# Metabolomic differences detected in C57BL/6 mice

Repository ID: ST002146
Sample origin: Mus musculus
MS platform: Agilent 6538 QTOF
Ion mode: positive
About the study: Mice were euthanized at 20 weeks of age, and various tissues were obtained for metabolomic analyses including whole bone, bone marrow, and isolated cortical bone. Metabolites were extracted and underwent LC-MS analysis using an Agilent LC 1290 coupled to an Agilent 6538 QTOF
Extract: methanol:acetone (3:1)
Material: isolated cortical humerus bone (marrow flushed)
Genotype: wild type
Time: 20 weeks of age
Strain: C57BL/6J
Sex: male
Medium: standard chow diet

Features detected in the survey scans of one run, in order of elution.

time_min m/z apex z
2.09 532.347 2.5e3 -
2.09 933.959 2.4e3 -
2.09 719.973 2.1e3 -
2.09 736.963 2.1e3 -
2.09 674.965 1.7e3 -
2.09 422.096 1.7e3 -
2.12 185.958 7.3e3 -
2.12 377.207 6.0e3 -
2.12 335.165 3.5e3 -
2.12 370.268 2.7e3 -
2.12 393.992 2.5e3 -
2.12 500.952 2.4e3 -
2.12 331.204 2.3e3 -
2.12 545.962 2.2e3 -
2.12 630.937 2.0e3 -
2.12 831.497 1.9e3 -
2.12 881.607 1.9e3 -
2.14 283.172 1.3e4 -
2.14 303.959 1.0e4 -
2.14 540.967 3.5e3 -
2.14 258.102 2.8e3 -
2.14 439.936 2.1e3 -
2.14 608.952 1.7e3 -
2.14 906.916 1.6e3 -
2.14 969.915 1.4e3 -
2.16 388.935 9.2e3 -
2.16 523.262 8.2e3 1
2.16 250.196 4.0e3 -
2.16 887.572 2.7e3 -
2.16 647.927 2.6e3 -
2.16 410.755 1.8e3 -
2.16 366.956 1.7e3 -
2.16 113.105 1.4e3 -
2.19 229.064 4.7e3 -
2.19 473.911 3.9e3 -
2.19 251.043 2.7e3 -
2.19 302.124 2.5e3 -
2.19 541.898 2.3e3 -
2.19 272.178 2.1e3 -
2.19 150.123 2.0e3 -
